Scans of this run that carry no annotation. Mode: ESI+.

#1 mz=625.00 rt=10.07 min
84.960,251
91.055,119
98.962,296
100.076,194
124.087,131
201.047,432
278.249,204
279.094,442
290.249,178
301.077,167
303.197,255
319.224,138
325.178,613
365.146,233
371.163,999
372.167,165
424.146,143
443.242,132
515.266,128
527.262,338
529.276,119
615.314,180

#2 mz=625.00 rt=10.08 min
84.960,313
98.962,333
100.076,204
124.088,132
201.047,479
278.248,222
279.094,507
290.249,226
301.076,177
303.196,174
319.223,176
325.177,462
327.230,196
365.147,287
371.163,999
372.166,172
424.148,139
443.241,129
527.263,512
529.277,143
551.284,122
615.314,233

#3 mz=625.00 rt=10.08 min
84.960,274
98.962,342
100.077,218
100.957,119
124.087,129
201.047,450
278.249,217
279.094,496
290.249,170
301.077,221
303.196,122
319.225,175
321.238,129
325.178,292
327.229,300
365.144,214
371.163,999
372.167,156
443.240,119
527.262,494
529.274,118
615.315,243

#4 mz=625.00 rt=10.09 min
84.960,314
91.055,138
98.962,373
100.076,264
100.957,133
201.047,490
278.248,218
279.094,450
290.248,180
301.075,154
319.222,180
321.239,156
325.177,203
327.230,446
365.146,239
371.163,999
372.167,188
515.264,141
527.263,594
528.265,152
529.276,140
615.315,233

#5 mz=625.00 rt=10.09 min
84.960,292
98.962,375
100.076,217
100.958,151
124.088,137
124.965,117
201.047,467
278.248,235
279.093,428
290.248,185
301.076,177
319.223,193
321.239,140
327.229,489
365.146,237
371.163,999
372.167,151
515.262,151
527.261,687
528.263,178
529.275,124
615.314,238

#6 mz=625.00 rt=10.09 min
84.960,299
98.962,381
100.076,225
100.958,153
124.087,119
201.047,466
278.249,227
279.094,495
290.247,175
301.075,155
319.223,173
321.238,121
327.230,566
365.147,275
371.163,999
372.167,150
443.207,169
443.240,131
515.263,171
527.262,829
528.266,217
615.317,250

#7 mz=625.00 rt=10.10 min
84.960,322
98.962,429
100.076,244
100.958,174
124.087,156
201.047,577
278.248,220
279.094,637
290.249,239
301.075,236
319.223,195
321.236,154
327.230,573
365.145,251
371.163,999
372.168,195
443.206,219
443.241,145
515.262,164
527.261,990
528.265,254
615.315,204

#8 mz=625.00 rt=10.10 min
84.960,274
98.961,347
100.076,215
100.958,149
124.087,121
201.047,441
278.249,205
279.093,479
290.249,167
301.077,170
319.221,161
327.229,348
341.267,116
365.147,237
371.163,896
372.166,151
443.207,221
515.260,132
527.261,999
528.266,265
551.286,115
615.315,205

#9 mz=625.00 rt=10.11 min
84.960,283
98.962,362
100.076,221
100.957,129
124.087,120
124.965,110
201.047,461
278.248,189
279.094,480
290.248,157
301.076,141
319.224,160
327.230,277
341.267,119
365.146,238
371.163,836
372.167,127
443.208,255
515.263,128
527.261,999
528.265,294
615.315,186

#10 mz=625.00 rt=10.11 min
69.994,113
84.960,259
98.962,359
100.076,195
100.958,131
124.087,140
201.047,429
278.248,166
279.094,471
290.249,153
301.075,144
319.223,160
327.229,192
341.267,113
365.146,238
371.163,759
372.167,122
443.208,248
515.263,101
527.262,999
528.266,224
615.315,159

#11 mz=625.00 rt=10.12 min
69.995,114
84.960,279
98.962,339
100.077,208
100.957,126
124.087,123
201.047,419
278.248,203
279.095,455
290.249,163
301.076,149
319.224,153
327.229,128
341.267,141
365.145,221
371.163,834
372.168,138
443.208,288
515.263,123
527.261,999
528.264,234
615.314,148

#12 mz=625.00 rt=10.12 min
84.960,335
98.962,358
100.076,221
100.957,169
124.088,128
201.046,445
278.248,217
279.094,490
290.248,166
301.076,184
319.224,181
321.236,111
327.230,154
341.269,154
365.146,250
371.163,911
372.167,160
443.207,298
527.262,999
528.265,259
554.528,112
615.316,192

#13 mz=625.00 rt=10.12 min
84.960,291
91.055,150
98.962,425
100.076,265
124.088,156
133.102,178
173.133,146
201.046,549
278.249,234
279.095,599
290.249,187
301.075,202
319.223,164
341.266,186
365.145,232
371.163,928
372.166,154
443.208,336
527.262,999
528.266,254
554.526,152
615.315,184

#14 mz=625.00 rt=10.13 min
84.960,351
98.962,439
100.076,262
100.958,201
124.088,191
131.085,182
133.101,221
173.133,172
201.047,555
278.250,265
279.094,560
290.248,173
301.075,185
319.226,220
341.266,210
365.146,285
371.163,992
372.166,163
443.208,393
527.262,999
528.266,230
615.313,182

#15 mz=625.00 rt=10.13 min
84.959,270
91.055,176
98.962,453
100.076,246
131.086,215
133.101,338
173.133,295
201.047,564
278.249,257
279.094,511
290.248,217
301.076,194
319.224,208
341.266,206
365.146,267
371.163,999
372.168,165
443.209,306
527.262,915
528.266,255
554.530,177
615.316,212

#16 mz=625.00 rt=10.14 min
84.960,286
91.055,178
98.962,421
100.076,233
100.958,188
131.086,250
133.101,315
173.132,230
201.047,489
278.249,250
279.094,560
290.248,168
301.075,187
319.224,187
341.266,210
365.147,302
371.164,999
372.166,187
443.206,220
527.262,845
528.266,202
615.314,184

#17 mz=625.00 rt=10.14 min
84.960,341
91.055,165
98.962,494
100.076,268
124.087,165
131.086,273
133.101,353
173.133,292
201.047,524
278.249,278
279.094,583
290.248,203
301.075,187
319.224,221
341.266,211
365.146,310
371.163,999
372.166,195
443.204,161
527.262,791
528.267,215
615.317,146

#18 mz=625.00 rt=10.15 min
84.960,328
91.055,188
98.962,441
100.076,270
124.087,165
131.086,218
133.101,268
173.133,231
201.047,561
278.250,222
279.094,584
290.249,198
301.076,211
319.225,188
341.268,191
365.147,297
371.163,999
372.167,164
443.207,168
527.261,707
528.266,201
615.316,174

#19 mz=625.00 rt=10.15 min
84.960,313
91.055,153
98.962,409
100.076,218
100.958,156
131.085,146
133.102,195
173.133,188
201.046,489
242.248,235
278.249,218
279.094,481
290.249,207
301.076,186
319.224,185
341.267,153
365.146,283
371.163,999
372.167,192
527.262,685
528.265,168
615.314,180

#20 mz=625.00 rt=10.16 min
84.960,277
98.962,405
100.076,221
100.957,161
124.087,153
133.101,168
173.133,134
201.047,518
242.248,264
278.249,211
279.094,474
290.249,191
301.075,208
319.224,163
341.266,146
365.147,245
371.164,999
372.167,173
527.262,607
528.264,138
529.275,126
615.318,172

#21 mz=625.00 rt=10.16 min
84.960,311
98.962,407
100.076,230
100.957,158
124.087,142
124.964,130
201.047,483
242.249,311
278.248,215
279.094,436
290.249,178
301.076,155
319.224,173
341.267,153
365.146,276
371.163,999
372.165,152
375.252,134
443.242,117
527.262,579
528.266,142
615.313,181

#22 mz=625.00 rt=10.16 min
69.994,144
84.960,311
98.962,460
100.075,238
100.958,174
124.087,148
124.965,158
201.047,495
242.249,339
278.249,189
279.094,555
290.248,194
301.076,201
319.224,185
341.268,162
365.148,284
371.163,999
372.168,176
443.242,126
527.262,547
528.266,160
615.314,207

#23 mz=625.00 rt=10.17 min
84.960,275
98.962,393
100.076,257
100.958,163
124.087,159
124.965,122
201.046,520
242.248,244
278.249,233
279.094,565
290.248,166
301.076,202
319.225,200
341.267,179
365.147,294
371.164,999
372.167,183
375.254,133
443.239,169
515.264,115
527.262,483
615.315,252

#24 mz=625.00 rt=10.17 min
69.993,132
84.960,310
98.962,433
100.076,253
100.957,203
124.087,141
124.965,150
201.047,562
242.248,213
278.247,200
279.093,560
290.248,199
301.075,199
319.225,211
341.266,167
365.146,255
371.164,999
372.167,170
419.277,139
443.240,165
527.261,416
615.313,322

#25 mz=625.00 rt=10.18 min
84.960,376
98.962,532
100.076,305
100.957,172
124.088,198
201.047,593
278.249,224
279.094,635
290.249,213
301.077,210
319.225,261
327.079,154
341.268,171
355.283,181
365.147,285
371.163,999
372.166,172
419.278,169
443.241,205
515.261,160
527.263,418
615.315,438

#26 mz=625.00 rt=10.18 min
84.960,399
98.962,568
100.076,349
100.957,205
124.088,197
124.964,159
201.047,660
278.249,246
279.094,778
290.248,242
301.075,252
319.224,230
341.269,176
355.282,243
365.147,272
371.163,999
372.166,184
419.278,197
443.241,255
515.264,191
527.262,496
615.315,559

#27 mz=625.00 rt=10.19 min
84.960,470
98.962,617
100.076,387
100.958,244
124.087,224
124.965,198
201.047,779
278.247,323
279.094,748
290.248,256
301.076,248
319.224,310
355.282,330
365.145,254
371.163,999
419.278,345
443.240,266
515.262,249
527.262,775
528.268,186
615.316,726
616.320,206

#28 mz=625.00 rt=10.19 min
84.960,471
98.962,716
100.076,380
100.958,236
124.087,232
124.965,214
187.113,251
201.047,733
278.249,272
279.094,764
290.249,275
301.075,241
319.224,213
355.284,324
365.147,292
371.164,999
419.276,307
443.240,268
515.263,216
527.262,936
528.266,240
615.314,667

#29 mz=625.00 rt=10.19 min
84.960,494
98.962,707
100.077,372
100.957,267
124.087,229
187.112,332
201.047,690
278.248,271
279.094,775
290.248,239
301.076,277
319.222,308
355.282,278
365.145,231
371.163,818
419.276,316
443.241,299
515.263,189
527.262,999
528.267,260
615.313,632
616.317,194

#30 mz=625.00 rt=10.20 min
69.994,184
84.960,446
98.961,605
100.076,372
100.957,220
124.087,244
124.965,185
187.113,409
201.047,772
278.248,274
279.094,776
290.247,241
301.076,301
319.224,335
355.283,229
371.164,790
419.276,324
443.241,335
527.262,999
528.265,274
615.315,588
616.317,184

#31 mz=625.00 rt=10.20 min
69.994,242
84.959,486
98.962,730
100.076,422
100.957,218
124.087,264
124.964,281
187.112,439
201.046,816
278.248,298
279.094,788
290.249,265
301.076,308
319.223,317
355.282,240
371.164,695
419.276,369
443.240,248
463.303,277
527.261,999
528.266,276
615.314,555

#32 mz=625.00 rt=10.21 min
84.960,593
98.962,822
100.076,509
100.957,316
124.087,309
124.964,274
187.112,419
201.047,884
229.141,225
278.249,421
279.094,961
290.249,326
301.076,328
319.224,463
327.230,260
371.165,758
419.278,399
443.241,309
463.301,280
527.262,999
528.265,280
615.315,644

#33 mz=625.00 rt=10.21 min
69.994,260
84.960,532
98.962,911
100.076,524
100.957,349
124.087,285
124.965,236
187.112,376
201.047,999
278.249,385
279.094,987
290.249,307
301.077,382
319.223,406
327.232,276
371.167,697
419.277,335
443.241,327
463.306,397
527.262,839
528.267,224
615.315,530

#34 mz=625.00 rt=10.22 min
69.994,292
84.960,576
98.962,860
100.076,482
100.958,332
124.087,302
124.965,245
187.113,270
201.047,995
278.248,342
279.094,999
290.249,317
301.077,387
319.223,437
327.230,291
371.168,564
390.298,257
419.278,269
443.242,287
463.304,372
527.263,655
615.315,466

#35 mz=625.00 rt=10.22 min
69.994,199
84.960,534
98.962,867
100.076,445
100.958,298
124.087,288
124.965,200
201.047,988
278.247,272
279.094,999
290.248,302
301.077,357
319.226,374
327.231,405
371.164,382
390.301,334
419.275,199
443.240,202
463.304,407
469.122,203
527.263,554
615.317,484

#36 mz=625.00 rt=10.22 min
69.994,246
84.960,594
98.962,921
100.076,496
100.957,332
124.087,317
124.965,253
201.048,999
229.143,226
278.247,277
279.094,938
290.249,317
301.076,382
319.223,412
327.229,440
371.162,334
371.180,247
390.299,384
463.304,478
481.331,237
527.262,564
615.316,557

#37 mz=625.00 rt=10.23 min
69.994,205
84.960,521
98.962,846
100.076,402
100.957,273
124.087,221
124.965,215
201.047,894
278.249,288
279.094,999
290.249,259
301.076,346
319.224,393
327.230,404
371.165,375
390.300,349
443.241,220
463.304,412
481.327,206
507.331,248
527.262,447
615.315,454

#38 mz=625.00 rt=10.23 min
69.994,241
84.960,533
98.962,847
100.077,445
100.957,316
124.087,295
124.965,243
201.046,938
278.250,295
279.094,999
290.247,248
301.076,310
319.224,422
327.231,434
371.164,325
390.298,342
443.240,239
463.302,401
507.328,303
527.262,533
598.554,528
615.315,476

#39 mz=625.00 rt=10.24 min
84.960,488
98.962,767
100.076,432
100.957,299
124.088,253
124.965,257
201.046,836
278.249,277
279.094,903
290.248,234
301.076,282
319.223,379
327.229,316
371.166,265
388.394,239
390.298,257
463.302,342
507.328,278
527.261,439
598.552,999
599.556,363
615.315,387

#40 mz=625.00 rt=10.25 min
84.960,312
98.962,534
100.076,259
100.958,202
201.047,740
278.248,182
279.093,715
290.248,197
301.075,248
319.223,208
327.231,213
355.283,190
371.164,180
390.298,222
463.303,190
467.207,193
507.328,194
527.263,178
598.552,999
599.555,354
615.316,234
620.534,183

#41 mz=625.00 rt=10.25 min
84.960,324
98.962,543
100.076,276
100.958,171
124.087,157
201.047,510
278.248,170
279.094,566
290.249,201
301.076,204
319.223,223
327.229,265
355.284,170
371.162,189
390.298,218
467.204,216
507.327,185
551.353,158
598.552,999
599.555,348
615.314,209
620.534,170

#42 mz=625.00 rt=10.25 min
84.960,380
98.962,576
100.076,319
100.957,199
124.088,185
201.047,591
278.248,197
279.094,604
290.249,216
301.076,209
319.224,254
327.231,401
371.164,206
390.300,210
467.206,257
481.329,180
507.331,248
527.262,182
551.353,200
598.552,999
599.555,313
615.315,205

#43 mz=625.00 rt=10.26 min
69.994,258
84.960,586
98.962,884
100.076,498
100.957,280
124.088,308
201.047,999
278.249,298
279.094,998
290.247,258
301.075,376
319.223,376
327.230,744
371.165,421
467.206,483
481.329,275
507.330,395
527.263,289
551.354,334
598.552,950
599.556,321
615.315,325

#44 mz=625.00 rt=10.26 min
69.994,287
84.960,581
98.962,930
100.076,511
100.958,435
124.966,289
201.047,989
278.250,352
279.094,999
301.074,359
319.224,437
327.229,927
355.282,295
371.165,490
467.205,517
481.330,311
507.330,371
527.263,353
551.357,367
598.552,728
599.556,282
615.315,330

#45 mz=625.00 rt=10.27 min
84.960,497
98.962,839
100.076,426
100.957,293
124.087,242
124.964,281
201.046,937
278.247,259
279.094,999
290.248,241
301.077,352
319.223,344
327.230,888
371.163,559
467.205,442
481.327,242
507.326,235
527.263,353
551.356,368
595.383,266
598.552,303
615.314,272

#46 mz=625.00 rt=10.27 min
84.960,492
98.962,787
100.076,428
100.957,301
124.087,286
124.965,250
201.047,988
229.143,190
278.249,271
279.094,999
290.249,239
301.075,328
319.224,362
327.230,712
371.163,636
401.228,188
467.206,492
481.330,265
527.262,368
551.355,314
595.379,289
615.315,251

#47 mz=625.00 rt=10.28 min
69.994,231
84.960,476
98.962,733
100.076,439
100.957,305
124.088,267
124.964,239
201.046,848
278.249,266
279.094,999
290.248,263
301.075,337
311.255,213
319.225,295
327.230,647
371.163,867
467.205,471
481.331,253
527.261,449
551.357,290
595.381,303
615.315,224

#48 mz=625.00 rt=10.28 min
84.960,501
98.962,805
100.075,413
100.958,310
124.087,284
124.965,228
201.046,956
278.248,229
279.094,999
290.248,250
301.076,330
311.255,233
319.225,351
327.231,516
365.146,315
371.164,989
467.205,369
481.330,307
527.261,446
551.353,213
595.382,314
615.315,218

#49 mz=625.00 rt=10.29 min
84.960,404
98.962,665
100.076,406
100.957,271
124.087,237
124.965,214
201.046,793
229.142,194
279.094,871
290.248,231
300.196,294
301.076,262
311.254,226
319.224,309
327.230,309
365.147,275
371.163,999
372.166,187
467.205,358
481.329,285
527.263,396
595.380,270

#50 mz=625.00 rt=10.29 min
69.994,159
84.960,369
98.962,545
100.075,302
100.957,192
124.087,184
124.964,153
201.047,606
278.248,183
279.094,614
300.196,391
301.075,223
311.256,213
319.223,242
327.230,167
365.147,273
371.163,999
372.167,178
467.205,280
481.331,246
527.262,313
615.315,151

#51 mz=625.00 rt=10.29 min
69.994,152
84.960,330
98.962,500
100.076,288
100.958,188
124.087,186
124.965,157
201.047,567
278.248,154
279.094,603
290.248,160
300.196,695
301.075,163
311.254,164
319.223,190
340.393,171
365.147,309
371.163,999
372.167,167
467.206,169
481.328,218
527.262,260

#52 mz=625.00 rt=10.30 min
84.960,270
98.962,437
100.077,263
100.957,161
124.088,154
124.965,169
201.047,476
228.232,153
278.248,132
279.094,518
290.248,134
300.196,921
301.076,157
301.200,196
319.224,203
340.394,430
365.145,241
371.163,999
372.167,156
481.328,199
527.263,191
568.542,311

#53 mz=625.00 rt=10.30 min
84.960,196
98.962,277
100.076,176
100.958,121
124.087,110
201.047,365
228.232,142
279.094,387
300.196,999
301.077,139
301.201,174
311.256,117
319.224,120
340.394,562
341.398,136
358.238,118
365.145,208
371.163,754
372.167,120
481.328,158
568.541,486
569.544,145

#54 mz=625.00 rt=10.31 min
69.994,95
84.960,167
98.962,257
100.076,148
100.957,101
124.088,91
201.047,331
228.232,124
279.094,308
300.196,999
301.076,97
301.199,180
319.223,106
340.394,799
341.397,168
358.239,114
365.145,165
371.163,643
372.166,107
481.328,151
568.542,610
569.544,206

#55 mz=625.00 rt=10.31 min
84.960,149
98.962,256
100.076,134
100.957,88
124.087,79
201.047,273
228.232,98
279.094,309
300.196,978
301.077,110
301.200,184
319.224,110
340.394,999
341.398,223
355.283,86
358.237,114
365.147,185
371.163,622
372.166,108
481.330,161
568.542,733
569.545,236

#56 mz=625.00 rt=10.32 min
84.960,129
98.962,227
100.076,121
100.957,79
124.087,79
124.965,74
201.046,273
279.094,278
300.196,827
301.076,94
301.201,158
319.225,118
340.394,999
341.398,234
355.283,102
358.239,91
365.146,164
371.163,584
372.167,96
481.329,143
568.541,637
569.544,213

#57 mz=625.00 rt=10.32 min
84.960,133
98.962,194
100.076,120
100.957,83
124.087,70
124.966,78
201.047,259
279.095,298
300.196,647
301.075,82
301.199,112
319.224,72
340.394,999
341.399,224
355.283,104
358.239,67
365.146,136
371.163,560
372.167,93
481.329,149
568.542,522
569.544,159

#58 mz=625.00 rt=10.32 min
84.960,136
98.962,249
100.076,142
100.958,97
124.087,80
124.965,79
201.047,308
279.094,284
290.250,73
300.196,485
301.076,103
301.201,92
319.224,93
340.394,999
341.397,241
355.281,147
365.146,152
371.163,563
372.167,93
481.328,170
568.541,409
569.545,155

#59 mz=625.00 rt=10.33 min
84.960,140
98.961,243
100.076,151
100.957,96
124.087,77
124.965,82
201.046,297
279.093,293
300.196,353
301.075,109
319.224,105
340.394,999
341.267,100
341.398,228
355.281,166
365.147,169
371.163,589
372.166,94
376.318,139
481.329,202
568.541,302
569.544,89

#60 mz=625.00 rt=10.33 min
84.960,187
98.962,310
100.076,170
100.958,130
124.087,119
124.965,93
201.047,325
279.094,358
300.196,241
301.076,137
319.224,107
340.394,999
341.267,148
341.398,209
355.282,208
365.145,150
371.163,664
372.169,108
376.319,252
443.241,97
481.330,198
568.542,204

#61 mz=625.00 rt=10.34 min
84.960,200
98.962,350
100.076,216
100.957,141
124.965,117
201.046,379
279.094,391
300.196,156
301.076,135
311.254,116
319.223,131
340.394,999
341.266,201
341.398,227
355.283,293
365.146,193
371.163,696
372.168,136
376.319,445
479.263,179
481.329,234
568.542,134

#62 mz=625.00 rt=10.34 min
84.960,227
98.962,390
100.076,250
100.957,152
124.087,132
201.046,477
279.093,490
301.074,152
311.256,163
319.223,168
340.394,999
341.267,212
341.397,202
355.283,321
365.147,158
371.163,685
376.319,601
385.293,122
443.240,142
479.262,325
481.329,196
487.234,151

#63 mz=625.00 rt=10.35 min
69.994,177
84.960,325
98.962,582
100.077,314
100.958,195
124.964,174
201.047,588
279.093,586
301.076,220
319.225,233
340.394,999
341.267,257
341.398,227
355.283,426
365.146,216
371.163,803
376.318,798
385.293,189
443.241,175
479.263,709
481.328,199
487.232,196

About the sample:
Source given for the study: cover crops
Setting: hydroponic
Method: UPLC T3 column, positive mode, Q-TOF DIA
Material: root exudate
Title: CoverCrop RootExudates LCMS/MS DIA
Tags: cover crops, root exudates
